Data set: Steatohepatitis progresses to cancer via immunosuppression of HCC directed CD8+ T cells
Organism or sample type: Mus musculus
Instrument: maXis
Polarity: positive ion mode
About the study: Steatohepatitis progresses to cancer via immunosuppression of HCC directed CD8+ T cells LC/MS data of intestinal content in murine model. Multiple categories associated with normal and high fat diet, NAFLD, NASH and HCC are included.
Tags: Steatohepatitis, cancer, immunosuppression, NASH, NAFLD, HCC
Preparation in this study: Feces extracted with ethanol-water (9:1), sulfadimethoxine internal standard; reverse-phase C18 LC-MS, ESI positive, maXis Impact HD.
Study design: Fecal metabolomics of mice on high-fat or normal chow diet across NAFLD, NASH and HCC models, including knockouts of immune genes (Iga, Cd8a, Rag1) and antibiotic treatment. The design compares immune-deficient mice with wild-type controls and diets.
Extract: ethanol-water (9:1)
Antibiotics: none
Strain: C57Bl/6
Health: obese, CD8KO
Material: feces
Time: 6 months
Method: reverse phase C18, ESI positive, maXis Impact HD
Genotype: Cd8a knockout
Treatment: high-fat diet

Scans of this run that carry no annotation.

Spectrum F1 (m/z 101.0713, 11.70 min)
peak 88.006 I=1103,
peak 101.070 I=10000

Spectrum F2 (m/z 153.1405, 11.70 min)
peak 152.457 I=557,
peak 152.501 I=557,
peak 153.067 I=381,
peak 153.102 I=1290,
peak 153.141 I=10000,
peak 153.267 I=440,
peak 153.352 I=499,
peak 153.415 I=939

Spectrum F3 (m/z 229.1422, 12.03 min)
peak 127.053 I=1046,
peak 144.065 I=1506,
peak 145.952 I=1171,
peak 149.071 I=2301,
peak 163.967 I=1130,
peak 186.055 I=711,
peak 186.972 I=711,
peak 212.119 I=879,
peak 212.134 I=1255,
peak 229.143 I=10000

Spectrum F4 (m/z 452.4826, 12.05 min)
peak 118.085 I=384,
peak 142.128 I=311,
peak 156.138 I=256,
peak 172.176 I=256,
peak 187.042 I=329,
peak 213.075 I=247,
peak 284.298 I=338,
peak 316.295 I=247,
peak 394.224 I=265,
peak 452.485 I=10000

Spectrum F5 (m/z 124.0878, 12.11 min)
peak 108.047 I=114,
peak 124.088 I=10000

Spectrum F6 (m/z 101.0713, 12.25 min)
peak 98.007 I=529,
peak 101.070 I=10000

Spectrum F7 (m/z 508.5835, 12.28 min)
peak 79.106 I=203,
peak 88.078 I=242,
peak 142.942 I=374,
peak 256.262 I=1116,
peak 268.303 I=211,
peak 282.273 I=226,
peak 283.175 I=179,
peak 389.820 I=234,
peak 506.366 I=218,
peak 508.585 I=10000

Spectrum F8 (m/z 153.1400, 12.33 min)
peak 136.079 I=619,
peak 153.140 I=10000

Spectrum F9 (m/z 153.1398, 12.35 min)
peak 109.104 I=698,
peak 153.140 I=10000

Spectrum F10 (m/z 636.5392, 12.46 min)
peak 87.047 I=570,
peak 131.065 I=489,
peak 310.277 I=719,
peak 330.252 I=706,
peak 572.507 I=732,
peak 572.540 I=624,
peak 617.552 I=869,
peak 620.594 I=719,
peak 633.536 I=2008,
peak 636.535 I=10000

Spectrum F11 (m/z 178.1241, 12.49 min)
peak 110.096 I=616,
peak 119.050 I=2170,
peak 137.107 I=704,
peak 138.055 I=792,
peak 151.836 I=440,
peak 152.086 I=733,
peak 178.126 I=10000

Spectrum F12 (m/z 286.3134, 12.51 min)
peak 201.099 I=657,
peak 215.893 I=631,
peak 220.870 I=682,
peak 228.114 I=530,
peak 228.894 I=505,
peak 256.884 I=682,
peak 261.902 I=454,
peak 267.910 I=480,
peak 284.295 I=1288,
peak 286.313 I=10000

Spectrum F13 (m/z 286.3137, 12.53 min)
peak 115.961 I=553,
peak 210.893 I=553,
peak 220.871 I=603,
peak 233.901 I=980,
peak 245.091 I=578,
peak 246.911 I=628,
peak 275.248 I=729,
peak 284.294 I=779,
peak 284.326 I=880,
peak 286.314 I=10000

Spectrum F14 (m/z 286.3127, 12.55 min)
peak 85.098 I=951,
peak 115.964 I=634,
peak 116.968 I=576,
peak 124.086 I=576,
peak 188.118 I=634,
peak 230.877 I=490,
peak 244.121 I=807,
peak 261.891 I=663,
peak 268.295 I=547,
peak 286.312 I=10000

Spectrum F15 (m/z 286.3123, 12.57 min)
peak 85.102 I=605,
peak 124.080 I=951,
peak 166.099 I=692,
peak 230.887 I=576,
peak 231.875 I=576,
peak 244.892 I=634,
peak 261.900 I=663,
peak 268.164 I=750,
peak 279.913 I=1095,
peak 286.315 I=10000

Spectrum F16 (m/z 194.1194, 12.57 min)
peak 120.079 I=474,
peak 135.044 I=2610,
peak 135.087 I=1501,
peak 150.126 I=1423,
peak 177.080 I=790,
peak 178.060 I=1265,
peak 194.121 I=10000

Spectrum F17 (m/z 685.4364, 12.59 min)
peak 117.091 I=399,
peak 121.104 I=521,
peak 157.126 I=676,
peak 252.261 I=388,
peak 291.973 I=454,
peak 317.311 I=466,
peak 681.542 I=576,
peak 682.551 I=898,
peak 683.565 I=1996,
peak 685.437 I=10000

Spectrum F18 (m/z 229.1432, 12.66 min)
peak 118.968 I=1016,
peak 131.060 I=772,
peak 146.077 I=1260,
peak 146.120 I=1097,
peak 163.972 I=1708,
peak 164.131 I=813,
peak 164.961 I=732,
peak 186.987 I=1464,
peak 229.145 I=10000

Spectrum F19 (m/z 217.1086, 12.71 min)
peak 120.082 I=1146,
peak 134.072 I=625,
peak 161.112 I=868,
peak 217.108 I=10000

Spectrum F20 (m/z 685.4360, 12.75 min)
peak 186.103 I=366,
peak 347.346 I=390,
peak 446.326 I=366,
peak 545.505 I=415,
peak 590.701 I=366,
peak 682.536 I=598,
peak 682.639 I=427,
peak 683.440 I=427,
peak 683.563 I=4036,
peak 685.435 I=10000

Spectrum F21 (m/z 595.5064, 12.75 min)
peak 133.108 I=344,
peak 142.940 I=435,
peak 261.176 I=287,
peak 266.285 I=656,
peak 281.062 I=279,
peak 312.322 I=565,
peak 327.192 I=311,
peak 578.608 I=385,
peak 593.495 I=1368,
peak 595.509 I=10000

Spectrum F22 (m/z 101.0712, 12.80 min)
peak 98.007 I=1053,
peak 101.071 I=10000

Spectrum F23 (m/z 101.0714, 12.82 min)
peak 99.004 I=180,
peak 101.072 I=10000

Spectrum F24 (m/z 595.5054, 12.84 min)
peak 266.283 I=305,
peak 310.311 I=345,
peak 314.294 I=431,
peak 315.276 I=378,
peak 405.374 I=352,
peak 576.529 I=358,
peak 578.593 I=299,
peak 580.549 I=358,
peak 593.486 I=571,
peak 595.509 I=10000

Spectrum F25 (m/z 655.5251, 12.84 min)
peak 123.042 I=626,
peak 131.110 I=409,
peak 134.031 I=472,
peak 136.084 I=421,
peak 202.148 I=409,
peak 275.162 I=434,
peak 618.563 I=983,
peak 653.476 I=1890,
peak 653.525 I=677,
peak 655.527 I=10000

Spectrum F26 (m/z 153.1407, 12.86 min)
peak 109.075 I=687,
peak 113.115 I=1428,
peak 125.088 I=385,
peak 126.091 I=549,
peak 153.142 I=10000

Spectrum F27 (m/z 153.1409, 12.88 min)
peak 126.107 I=431,
peak 153.140 I=10000

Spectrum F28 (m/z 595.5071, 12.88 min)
peak 297.262 I=514,
peak 310.315 I=498,
peak 311.321 I=366,
peak 314.292 I=498,
peak 332.290 I=413,
peak 575.535 I=428,
peak 576.535 I=561,
peak 580.541 I=444,
peak 593.489 I=1246,
peak 595.510 I=10000

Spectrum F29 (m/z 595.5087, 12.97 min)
peak 266.286 I=1243,
peak 284.301 I=616,
peak 286.258 I=465,
peak 303.323 I=485,
peak 314.289 I=596,
peak 315.280 I=454,
peak 529.495 I=465,
peak 576.591 I=465,
peak 593.478 I=1373,
peak 595.507 I=10000

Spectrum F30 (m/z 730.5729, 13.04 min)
peak 184.075 I=7666,
peak 339.293 I=10000,
peak 392.296 I=2507,
peak 589.551 I=2222,
peak 726.832 I=3372,
peak 727.483 I=1654,
peak 727.583 I=2124,
peak 728.489 I=1567,
peak 728.569 I=1506,
peak 730.569 I=6050

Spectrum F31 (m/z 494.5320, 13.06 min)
peak 152.978 I=198,
peak 155.011 I=180,
peak 232.782 I=209,
peak 242.244 I=238,
peak 256.265 I=215,
peak 268.172 I=180,
peak 270.280 I=453,
peak 492.479 I=238,
peak 492.534 I=186,
peak 494.535 I=10000

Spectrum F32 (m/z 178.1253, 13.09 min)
peak 119.051 I=1818,
peak 122.076 I=598,
peak 149.190 I=837,
peak 154.100 I=431,
peak 159.098 I=574,
peak 163.088 I=454,
peak 178.126 I=10000

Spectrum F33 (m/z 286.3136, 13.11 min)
peak 111.118 I=944,
peak 113.060 I=699,
peak 116.972 I=734,
peak 118.968 I=804,
peak 222.912 I=734,
peak 233.898 I=944,
peak 243.889 I=979,
peak 244.134 I=909,
peak 284.343 I=1014,
peak 286.316 I=10000

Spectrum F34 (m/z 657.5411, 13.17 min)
peak 109.107 I=378,
peak 238.098 I=333,
peak 497.415 I=333,
peak 509.404 I=378,
peak 560.571 I=378,
peak 603.567 I=322,
peak 654.486 I=322,
peak 655.456 I=655,
peak 655.532 I=6694,
peak 657.538 I=10000

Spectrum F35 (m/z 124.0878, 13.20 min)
peak 123.053 I=143,
peak 123.092 I=1803,
peak 123.904 I=115,
peak 123.955 I=153,
peak 123.999 I=219,
peak 124.040 I=2666,
peak 124.087 I=10000

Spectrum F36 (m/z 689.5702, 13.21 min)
peak 97.102 I=514,
peak 115.030 I=377,
peak 184.074 I=1427,
peak 233.179 I=411,
peak 547.438 I=514,
peak 675.751 I=491,
peak 686.447 I=468,
peak 686.512 I=411,
peak 687.560 I=2214,
peak 689.571 I=10000

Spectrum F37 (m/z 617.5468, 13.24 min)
peak 109.102 I=1240,
peak 223.137 I=840,
peak 249.223 I=988,
peak 265.274 I=840,
peak 523.464 I=883,
peak 571.528 I=1323,
peak 573.530 I=1113,
peak 614.526 I=1366,
peak 615.531 I=10000,
peak 617.555 I=9077

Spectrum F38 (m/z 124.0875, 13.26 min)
peak 123.096 I=3479,
peak 123.734 I=468,
peak 124.041 I=1550,
peak 124.089 I=10000

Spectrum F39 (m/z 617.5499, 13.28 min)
peak 173.136 I=1163,
peak 207.176 I=939,
peak 553.498 I=1365,
peak 571.508 I=2595,
peak 572.511 I=1052,
peak 574.529 I=1276,
peak 614.515 I=1655,
peak 615.535 I=10000,
peak 615.609 I=984,
peak 617.557 I=7988

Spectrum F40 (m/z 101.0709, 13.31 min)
peak 100.078 I=2588,
peak 101.071 I=10000

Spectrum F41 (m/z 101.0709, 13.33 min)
peak 100.114 I=513,
peak 100.508 I=820,
peak 101.032 I=538,
peak 101.071 I=10000

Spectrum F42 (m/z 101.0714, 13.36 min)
peak 100.113 I=1093,
peak 100.509 I=1126,
peak 100.724 I=927,
peak 101.071 I=10000,
peak 101.164 I=1126

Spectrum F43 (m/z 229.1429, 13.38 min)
peak 119.980 I=1082,
peak 190.099 I=754,
peak 211.123 I=787,
peak 229.143 I=10000

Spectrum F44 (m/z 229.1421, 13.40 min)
peak 119.975 I=906,
peak 129.971 I=1181,
peak 149.067 I=866,
peak 150.072 I=1102,
peak 160.138 I=945,
peak 163.965 I=1063,
peak 181.979 I=1221,
peak 186.990 I=1417,
peak 189.117 I=1299,
peak 229.144 I=10000

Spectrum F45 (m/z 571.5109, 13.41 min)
peak 115.052 I=565,
peak 137.097 I=654,
peak 300.289 I=1484,
peak 426.147 I=530,
peak 529.495 I=1572,
peak 568.480 I=601,
peak 568.553 I=760,
peak 569.480 I=1466,
peak 569.567 I=919,
peak 571.505 I=10000

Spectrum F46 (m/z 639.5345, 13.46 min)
peak 493.656 I=1130,
peak 550.545 I=1246,
peak 579.582 I=956,
peak 619.623 I=1160,
peak 636.444 I=1536,
peak 636.508 I=1333,
peak 637.428 I=1768,
peak 637.520 I=3071,
peak 637.670 I=1421,
peak 639.533 I=10000

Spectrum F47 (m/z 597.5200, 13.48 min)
peak 161.069 I=354,
peak 165.056 I=365,
peak 266.284 I=548,
peak 358.846 I=411,
peak 565.565 I=354,
peak 594.492 I=1541,
peak 594.583 I=594,
peak 595.507 I=6655,
peak 595.581 I=947,
peak 597.521 I=10000

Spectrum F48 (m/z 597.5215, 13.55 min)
peak 314.297 I=607,
peak 316.306 I=401,
peak 328.315 I=401,
peak 366.684 I=466,
peak 495.511 I=390,
peak 530.914 I=401,
peak 550.414 I=401,
peak 595.386 I=715,
peak 595.510 I=2751,
peak 597.526 I=10000

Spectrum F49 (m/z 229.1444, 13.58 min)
peak 86.095 I=586,
peak 141.981 I=483,
peak 148.076 I=759,
peak 172.070 I=552,
peak 181.968 I=517,
peak 186.983 I=2207,
peak 211.129 I=1035,
peak 229.143 I=10000

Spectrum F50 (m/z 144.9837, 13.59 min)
peak 104.048 I=593,
peak 121.866 I=474,
peak 121.966 I=10000,
peak 131.963 I=1111,
peak 144.982 I=6191

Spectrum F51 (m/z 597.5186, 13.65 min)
peak 115.053 I=347,
peak 268.142 I=397,
peak 328.303 I=595,
peak 531.512 I=360,
peak 591.467 I=372,
peak 594.485 I=968,
peak 594.584 I=372,
peak 595.378 I=509,
peak 595.508 I=3474,
peak 597.519 I=10000

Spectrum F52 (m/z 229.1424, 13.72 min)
peak 120.976 I=357,
peak 145.953 I=663,
peak 148.093 I=1174,
peak 152.833 I=612,
peak 163.969 I=1505,
peak 181.963 I=638,
peak 184.891 I=587,
peak 211.129 I=357,
peak 212.158 I=510,
peak 229.142 I=10000

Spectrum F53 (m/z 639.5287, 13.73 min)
peak 175.114 I=672,
peak 210.789 I=634,
peak 280.264 I=1113,
peak 330.255 I=614,
peak 636.493 I=1305,
peak 636.543 I=691,
peak 637.180 I=691,
peak 637.447 I=1497,
peak 637.517 I=4050,
peak 639.530 I=10000

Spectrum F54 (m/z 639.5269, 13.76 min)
peak 330.254 I=2773,
peak 331.260 I=536,
peak 415.281 I=518,
peak 423.981 I=555,
peak 636.496 I=665,
peak 636.531 I=629,
peak 637.162 I=518,
peak 637.416 I=795,
peak 637.520 I=5820,
peak 639.530 I=10000

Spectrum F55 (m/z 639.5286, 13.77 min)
peak 156.010 I=650,
peak 195.052 I=650,
peak 267.293 I=673,
peak 623.616 I=740,
peak 626.029 I=852,
peak 636.450 I=673,
peak 636.504 I=1704,
peak 636.937 I=1906,
peak 637.523 I=5806,
peak 639.529 I=10000

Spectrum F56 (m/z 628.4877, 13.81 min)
peak 371.098 I=421,
peak 560.503 I=10000,
peak 561.501 I=2472,
peak 562.512 I=421,
peak 625.404 I=1293,
peak 625.506 I=585,
peak 626.403 I=400,
peak 626.517 I=492

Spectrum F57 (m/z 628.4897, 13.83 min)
peak 469.393 I=596,
peak 557.936 I=499,
peak 560.499 I=10000,
peak 561.514 I=2771,
peak 562.506 I=1066,
peak 569.548 I=582,
peak 589.450 I=609,
peak 625.387 I=997,
peak 626.037 I=734,
peak 626.502 I=554

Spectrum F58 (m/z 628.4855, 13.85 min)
peak 263.166 I=494,
peak 268.260 I=494,
peak 560.501 I=10000,
peak 561.501 I=2472,
peak 562.506 I=1538,
peak 563.445 I=494,
peak 620.885 I=458,
peak 625.302 I=513,
peak 625.502 I=531,
peak 626.602 I=513

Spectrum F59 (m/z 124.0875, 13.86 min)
peak 123.067 I=119,
peak 123.093 I=1472,
peak 123.962 I=96,
peak 124.040 I=1288,
peak 124.088 I=10000

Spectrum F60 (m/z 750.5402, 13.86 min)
peak 132.101 I=4629,
peak 164.009 I=4143,
peak 184.073 I=8218,
peak 361.271 I=6958,
peak 709.384 I=8740,
peak 710.388 I=5049,
peak 747.510 I=10000,
peak 747.598 I=5112,
peak 748.522 I=5210,
peak 750.538 I=9839

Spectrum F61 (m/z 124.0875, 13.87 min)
peak 83.057 I=130,
peak 124.088 I=10000

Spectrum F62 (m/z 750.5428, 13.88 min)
peak 164.009 I=4409,
peak 184.075 I=10000,
peak 361.274 I=2881,
peak 362.280 I=2089,
peak 709.378 I=6558,
peak 711.390 I=2340,
peak 746.516 I=2786,
peak 747.511 I=6284,
peak 747.602 I=2302,
peak 750.538 I=5513

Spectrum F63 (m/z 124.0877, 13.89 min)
peak 84.044 I=127,
peak 124.088 I=10000

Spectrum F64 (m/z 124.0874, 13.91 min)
peak 97.078 I=123,
peak 124.087 I=10000

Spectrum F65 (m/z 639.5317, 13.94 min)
peak 102.128 I=437,
peak 222.156 I=510,
peak 320.233 I=481,
peak 330.251 I=583,
peak 574.380 I=539,
peak 636.501 I=1501,
peak 637.217 I=671,
peak 637.445 I=467,
peak 637.518 I=2639,
peak 639.530 I=10000

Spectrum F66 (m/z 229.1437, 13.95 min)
peak 130.086 I=439,
peak 132.069 I=505,
peak 137.991 I=615,
peak 142.995 I=879,
peak 148.091 I=1538,
peak 149.071 I=461,
peak 163.968 I=659,
peak 183.971 I=571,
peak 211.127 I=483,
peak 229.145 I=10000

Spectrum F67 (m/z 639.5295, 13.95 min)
peak 102.132 I=464,
peak 330.245 I=688,
peak 331.259 I=583,
peak 332.266 I=503,
peak 636.471 I=636,
peak 636.548 I=477,
peak 636.672 I=543,
peak 637.187 I=636,
peak 637.515 I=3762,
peak 639.532 I=10000

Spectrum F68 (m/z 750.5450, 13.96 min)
peak 184.075 I=4624,
peak 361.276 I=3218,
peak 709.390 I=4199,
peak 710.383 I=4199,
peak 711.372 I=2119,
peak 746.504 I=2255,
peak 747.501 I=7900,
peak 747.617 I=2448,
peak 748.506 I=4143,
peak 750.536 I=10000

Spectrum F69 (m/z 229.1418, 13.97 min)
peak 119.980 I=1046,
peak 148.087 I=414,
peak 161.001 I=612,
peak 163.001 I=473,
peak 163.971 I=1262,
peak 164.968 I=434,
peak 181.977 I=454,
peak 186.982 I=809,
peak 205.002 I=513,
peak 229.142 I=10000

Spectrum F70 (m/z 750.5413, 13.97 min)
peak 132.102 I=2737,
peak 184.075 I=5913,
peak 361.276 I=6621,
peak 609.526 I=2898,
peak 621.479 I=2837,
peak 709.378 I=7769,
peak 746.511 I=4285,
peak 747.505 I=10000,
peak 747.609 I=2737,
peak 750.537 I=8208

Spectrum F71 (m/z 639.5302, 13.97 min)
peak 260.110 I=657,
peak 263.234 I=1244,
peak 280.256 I=869,
peak 330.259 I=1948,
peak 501.381 I=657,
peak 578.629 I=704,
peak 636.493 I=2136,
peak 637.176 I=798,
peak 637.513 I=7373,
peak 639.530 I=10000

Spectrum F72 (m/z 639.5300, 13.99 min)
peak 101.077 I=436,
peak 116.996 I=500,
peak 157.105 I=397,
peak 211.137 I=372,
peak 235.091 I=410,
peak 263.834 I=410,
peak 332.274 I=679,
peak 637.182 I=385,
peak 637.515 I=4373,
peak 639.532 I=10000

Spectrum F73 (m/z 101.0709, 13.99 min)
peak 100.075 I=1226,
peak 101.069 I=10000

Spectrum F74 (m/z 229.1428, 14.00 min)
peak 105.072 I=815,
peak 128.965 I=1066,
peak 132.996 I=721,
peak 145.955 I=815,
peak 168.097 I=721,
peak 172.114 I=815,
peak 186.973 I=815,
peak 204.987 I=941,
peak 211.124 I=753,
peak 229.140 I=10000

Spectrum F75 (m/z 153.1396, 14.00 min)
peak 152.100 I=535,
peak 153.104 I=1029,
peak 153.140 I=10000

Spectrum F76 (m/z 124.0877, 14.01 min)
peak 122.022 I=211,
peak 124.087 I=10000

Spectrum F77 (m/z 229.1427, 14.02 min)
peak 115.964 I=456,
peak 119.976 I=480,
peak 141.987 I=600,
peak 163.964 I=1127,
peak 186.980 I=1271,
peak 189.117 I=551,
peak 202.905 I=576,
peak 229.143 I=10000

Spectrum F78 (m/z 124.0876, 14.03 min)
peak 82.064 I=194,
peak 124.088 I=10000

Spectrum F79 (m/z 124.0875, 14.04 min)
peak 80.049 I=105,
peak 124.087 I=10000

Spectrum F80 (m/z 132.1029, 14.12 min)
peak 86.096 I=10000,
peak 132.101 I=8696

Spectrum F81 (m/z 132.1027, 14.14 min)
peak 86.097 I=5361,
peak 90.057 I=333,
peak 106.016 I=444,
peak 132.101 I=10000

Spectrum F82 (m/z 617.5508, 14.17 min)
peak 121.100 I=2715,
peak 252.287 I=1952,
peak 279.254 I=2428,
peak 292.308 I=1761,
peak 571.506 I=2095,
peak 572.523 I=2524,
peak 614.497 I=2190,
peak 615.547 I=4380,
peak 615.571 I=6812,
peak 617.550 I=10000

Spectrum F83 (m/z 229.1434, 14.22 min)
peak 92.981 I=714,
peak 118.958 I=938,
peak 119.974 I=1205,
peak 145.946 I=714,
peak 147.950 I=1473,
peak 167.066 I=1161,
peak 170.062 I=1116,
peak 181.981 I=982,
peak 186.106 I=804,
peak 229.140 I=10000

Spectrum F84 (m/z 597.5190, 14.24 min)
peak 109.098 I=435,
peak 133.099 I=404,
peak 179.167 I=419,
peak 264.262 I=668,
peak 280.307 I=450,
peak 283.322 I=404,
peak 329.333 I=512,
peak 576.572 I=1071,
peak 595.518 I=1832,
peak 597.523 I=10000

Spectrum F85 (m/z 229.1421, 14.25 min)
peak 143.977 I=605,
peak 145.952 I=302,
peak 149.078 I=831,
peak 163.968 I=529,
peak 211.070 I=453,
peak 211.131 I=353,
peak 229.140 I=10000

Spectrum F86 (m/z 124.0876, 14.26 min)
peak 107.063 I=120,
peak 124.087 I=10000

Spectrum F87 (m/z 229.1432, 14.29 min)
peak 119.979 I=942,
peak 163.965 I=416,
peak 171.088 I=637,
peak 181.971 I=499,
peak 189.114 I=803,
peak 206.000 I=554,
peak 229.145 I=10000

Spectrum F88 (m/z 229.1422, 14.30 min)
peak 119.977 I=1740,
peak 141.984 I=559,
peak 143.080 I=745,
peak 145.959 I=2174,
peak 147.091 I=807,
peak 163.950 I=559,
peak 186.980 I=776,
peak 229.142 I=10000

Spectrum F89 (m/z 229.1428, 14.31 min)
peak 130.088 I=612,
peak 145.951 I=706,
peak 149.068 I=447,
peak 149.094 I=941,
peak 163.926 I=659,
peak 172.088 I=800,
peak 186.103 I=729,
peak 186.980 I=1342,
peak 211.129 I=565,
peak 229.146 I=10000

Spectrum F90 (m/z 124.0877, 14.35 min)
peak 108.043 I=160,
peak 124.087 I=10000

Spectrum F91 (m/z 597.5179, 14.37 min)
peak 211.125 I=457,
peak 229.108 I=457,
peak 282.285 I=384,
peak 310.324 I=457,
peak 432.253 I=457,
peak 548.255 I=457,
peak 548.522 I=439,
peak 595.443 I=878,
peak 595.505 I=2047,
peak 597.522 I=10000

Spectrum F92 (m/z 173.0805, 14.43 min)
peak 130.063 I=1449,
peak 173.081 I=10000

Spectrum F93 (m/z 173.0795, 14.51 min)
peak 89.009 I=1103,
peak 90.054 I=925,
peak 130.064 I=641,
peak 173.081 I=10000

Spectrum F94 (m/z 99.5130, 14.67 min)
peak 76.932 I=699,
peak 83.085 I=513,
peak 88.004 I=2542,
peak 92.947 I=466,
peak 93.944 I=443,
peak 97.010 I=10000,
peak 97.916 I=746,
peak 98.008 I=1328

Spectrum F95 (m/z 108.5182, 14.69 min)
peak 85.005 I=1521,
peak 87.003 I=8481,
peak 87.070 I=1428,
peak 88.005 I=2581,
peak 95.865 I=1797,
peak 96.011 I=10000,
peak 97.011 I=2258,
peak 98.015 I=6450,
peak 99.948 I=1290,
peak 106.016 I=2903

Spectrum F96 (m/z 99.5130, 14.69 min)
peak 87.003 I=2776,
peak 88.004 I=7988,
peak 89.002 I=2153,
peak 90.001 I=694,
peak 91.011 I=534,
peak 97.010 I=10000,
peak 97.093 I=605,
peak 98.008 I=2135

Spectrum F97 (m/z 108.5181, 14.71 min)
peak 77.997 I=1605,
peak 86.009 I=720,
peak 87.004 I=6680,
peak 90.937 I=572,
peak 96.010 I=10000,
peak 98.014 I=8745,
peak 99.012 I=849,
peak 99.949 I=941,
peak 105.016 I=1439,
peak 106.015 I=1365

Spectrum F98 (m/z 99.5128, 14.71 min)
peak 79.994 I=600,
peak 87.003 I=2954,
peak 88.005 I=3696,
peak 89.005 I=1074,
peak 92.952 I=490,
peak 96.009 I=3728,
peak 97.009 I=10000,
peak 97.099 I=537,
peak 97.967 I=458,
peak 98.007 I=1500

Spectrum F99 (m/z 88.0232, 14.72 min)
peak 86.006 I=7933,
peak 86.027 I=10000

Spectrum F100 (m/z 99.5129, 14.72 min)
peak 77.999 I=606,
peak 87.004 I=3701,
peak 88.005 I=1488,
peak 89.002 I=551,
peak 90.071 I=432,
peak 96.009 I=4600,
peak 97.010 I=10000,
peak 97.030 I=487,
peak 98.007 I=1772
